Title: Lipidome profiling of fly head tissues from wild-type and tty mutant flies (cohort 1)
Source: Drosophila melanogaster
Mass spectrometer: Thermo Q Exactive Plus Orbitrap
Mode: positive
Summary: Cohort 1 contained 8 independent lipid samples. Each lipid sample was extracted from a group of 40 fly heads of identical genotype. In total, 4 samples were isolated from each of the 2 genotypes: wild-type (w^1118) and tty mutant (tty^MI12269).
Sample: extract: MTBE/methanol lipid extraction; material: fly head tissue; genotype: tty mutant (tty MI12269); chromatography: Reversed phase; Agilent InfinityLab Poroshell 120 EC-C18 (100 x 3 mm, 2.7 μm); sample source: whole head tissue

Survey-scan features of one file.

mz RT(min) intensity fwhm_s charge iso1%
654.603 14.22 3.3e5 11 1 60
834.678 14.22 1.7e5 12 - -
672.578 14.22 1.4e5 9 - -
589.480 14.23 5.8e5 13 - -
605.534 14.23 2.0e5 17 - -
754.619 14.23 1.7e5 14 - -
778.623 14.23 1.5e5 3 - -
642.593 14.23 1.5e5 11 - -
656.582 14.23 1.2e5 10 - -
365.378 14.23 1.0e5 8 - -
605.454 14.24 1.4e5 7 - -
794.567 14.24 1.3e5 9 - -
307.248 14.24 9.4e4 16 - -
377.320 14.25 4.8e5 11 - -
642.409 14.25 4.5e5 13 - -
600.510 14.25 3.5e5 11 - -
769.555 14.25 3.0e5 16 - -
537.488 14.25 2.3e5 11 - -
561.488 14.25 1.6e5 6 - -
479.482 14.25 8.8e4 6 - -
368.264 14.25 8.5e4 9 - -
588.514 14.25 7.0e4 6 - -
774.591 14.26 8.0e5 9 - -
605.517 14.26 1.4e5 10 - -
694.635 14.26 1.2e5 13 - -
486.452 14.26 8.5e4 6 - -
700.528 14.26 8.1e4 6 - -
644.417 14.26 7.8e4 8 - -
590.484 14.27 2.4e5 12 - -
857.710 14.27 2.3e5 10 - -
681.622 14.27 1.3e5 12 - -
603.509 14.27 1.1e5 9 - -
554.478 14.27 9.2e4 4 - -
781.557 14.27 8.7e4 9 - -
719.578 14.28 5.1e5 11 - -
699.596 14.28 2.4e5 16 - -
589.536 14.28 2.4e5 16 - -
691.564 14.28 2.0e5 6 - -
378.323 14.28 2.0e5 9 - -
789.547 14.28 1.4e5 7 - -
429.258 14.28 1.4e5 5 - -
478.389 14.28 1.1e5 8 - -
903.724 14.28 1.0e5 2 - -
693.526 14.28 9.0e4 13 - -
467.409 14.28 8.4e4 6 - -
622.540 14.29 6.6e5 15 1 42
586.505 14.29 4.3e5 10 - -
562.556 14.29 4.1e5 9 1 47
778.572 14.29 3.4e5 15 - -
591.543 14.29 2.1e5 9 - -
652.551 14.29 1.9e5 7 - -
612.592 14.29 1.5e5 11 - -
582.573 14.29 1.3e5 8 - -
538.492 14.29 1.2e5 7 - -
804.637 14.29 1.2e5 5 - -
980.768 14.29 1.0e5 7 - -
575.485 14.29 8.1e4 4 - -
407.331 14.29 7.7e4 5 - -
638.572 14.30 4.5e5 7 - -
680.618 14.30 2.3e5 7 - -
707.542 14.30 1.1e5 9 - -
502.447 14.30 7.5e4 5 - -
593.514 14.31 5.9e5 11 - -
615.496 14.31 5.7e5 11 - -
399.251 14.31 3.0e5 63 - -
629.475 14.31 1.2e5 8 - -
858.714 14.31 8.4e4 12 - -
395.331 14.31 8.1e4 7 - -
337.274 14.32 7.0e5 11 - -
698.593 14.32 5.4e5 13 - -
792.638 14.32 2.8e5 13 - -
304.248 14.32 2.8e5 61 - -
643.413 14.32 2.5e5 12 - -
587.508 14.32 2.4e5 7 - -
694.598 14.32 1.6e5 13 - -
843.694 14.32 1.4e5 8 - -
615.554 14.32 1.3e5 10 - -
339.362 14.32 1.3e5 5 - -
711.596 14.32 1.0e5 9 - -
745.638 14.32 8.1e4 8 - -
537.536 14.32 8.1e4 10 - -
444.477 14.33 3.2e5 11 - -
780.635 14.33 1.4e5 16 - -
829.653 14.33 1.3e5 13 - -
653.554 14.33 1.2e5 6 - -
764.519 14.33 7.5e4 5 - -
774.638 14.34 5.8e5 13 1 59
709.582 14.34 1.3e5 16 - -
703.547 14.34 1.2e5 11 - -
621.974 14.34 1.0e5 12 - -
581.570 14.34 5.4e5 13 - -
563.504 14.34 5.2e5 9 1 36
576.507 14.34 5.1e5 10 1 20
798.600 14.34 2.9e5 11 - -
770.650 14.34 2.7e5 34 - -
701.253 14.34 2.2e5 11 1 43
603.496 14.34 1.7e5 10 - -
604.578 14.34 1.6e5 12 - -
631.469 14.34 1.5e5 8 - -
606.534 14.34 1.3e5 4 - -
767.539 14.34 1.1e5 16 - -
448.350 14.34 9.4e4 8 - -
695.602 14.34 8.6e4 4 - -
723.564 14.34 7.6e4 4 - -
928.736 14.34 7.0e4 5 - -
745.592 14.35 5.8e5 7 - -
641.511 14.35 3.5e5 9 1 36
594.517 14.35 2.8e5 10 - -
828.649 14.35 2.0e5 8 - -
744.634 14.35 1.8e5 8 - -
590.532 14.35 1.2e5 7 - -
760.862 14.35 9.3e4 7 - -
664.514 14.35 7.0e4 3 - -
819.695 14.36 3.0e5 11 - -
614.526 14.36 1.6e5 5 - -
665.591 14.36 1.1e5 10 - -
566.912 14.36 8.9e4 12 - -
631.413 14.36 8.5e4 4 - -
316.321 14.36 6.6e4 4 - -
591.571 14.37 6.5e5 9 1 26
616.499 14.37 2.8e5 10 - -
619.530 14.37 2.6e5 10 1 51
581.514 14.37 2.4e5 8 - -
779.575 14.37 2.0e5 8 - -
799.604 14.37 1.8e5 13 - -
338.277 14.37 1.7e5 12 - -
544.494 14.37 1.3e5 6 - -
356.279 14.37 1.0e5 7 - -
567.573 14.37 9.0e4 9 - -
576.560 14.37 8.5e4 3 - -
749.590 14.38 7.5e5 11 1 34
833.711 14.38 3.8e5 11 1 60
808.582 14.38 1.0e5 8 - -
956.767 14.38 9.2e4 4 - -
547.528 14.38 9.0e4 4 - -
818.654 14.39 2.3e5 12 - -
742.619 14.39 1.7e5 20 1 48
592.542 14.39 9.0e4 6 - -
506.421 14.39 8.8e4 15 - -
831.659 14.39 6.5e4 4 - -
664.587 14.40 2.8e5 7 - -
742.573 14.40 1.3e5 10 - -
445.481 14.40 8.6e4 11 - -
810.599 14.40 8.2e4 5 - -
740.640 14.40 7.4e4 7 - -
801.656 14.40 1.8e5 11 - -
416.373 14.40 1.1e5 19 - -
630.409 14.40 9.8e4 7 - -
724.609 14.41 5.3e5 14 1 55
639.565 14.41 1.8e5 9 - -
602.523 14.41 1.8e5 11 - -
990.789 14.41 1.4e5 11 1 80
682.562 14.41 1.3e5 8 - -
714.588 14.41 1.2e5 16 - -
784.665 14.41 1.0e5 6 - -
664.515 14.41 1.0e5 5 - -
720.543 14.42 4.8e5 24 - -
781.590 14.42 3.9e5 9 1 23
712.609 14.42 3.5e5 14 - -
720.591 14.42 3.0e5 12 1 46
770.606 14.42 1.4e5 9 - -
570.547 14.42 1.4e5 10 - -
590.537 14.42 9.1e4 5 - -
613.524 14.43 5.9e5 10 - -
582.582 14.43 2.1e5 11 - -
626.562 14.43 2.0e5 8 - -
332.149 14.43 1.7e5 52 - -
700.542 14.43 1.3e5 9 - -
403.232 14.43 7.4e4 9 - -
556.603 14.44 1.9e5 10 - -
728.640 14.44 1.3e5 7 - -
617.566 14.45 1.4e5 14 - -
617.587 14.46 2.0e5 11 - -
670.562 14.46 1.6e5 9 1 53
780.587 14.47 6.4e5 10 - -
551.504 14.47 6.0e5 10 1 43
750.624 14.47 4.1e5 15 - -
800.653 14.47 3.7e5 11 - -
859.726 14.47 3.6e5 7 1 52
966.789 14.47 2.4e5 11 1 63
695.703 14.47 2.3e5 11 - -
616.565 14.47 1.7e5 11 - -
569.514 14.47 1.5e5 10 - -
870.660 14.47 1.5e5 4 - -
644.609 14.47 1.1e5 10 - -
678.566 14.47 9.8e4 8 - -
690.531 14.47 9.3e4 11 - -
806.650 14.47 8.9e4 11 - -
625.237 14.47 8.0e4 5 - -
650.006 14.47 6.8e4 5 - -
756.635 14.47 6.3e5 12 - -
626.573 14.47 2.2e5 3 - -
696.706 14.47 1.8e5 7 - -
748.640 14.47 1.8e5 13 1 40
713.613 14.47 1.6e5 13 - -
640.541 14.47 1.4e5 8 - -
796.583 14.47 1.3e5 9 - -
694.585 14.47 9.9e4 7 - -
768.634 14.48 1.9e5 10 - -
700.609 14.49 4.9e5 11 1 43
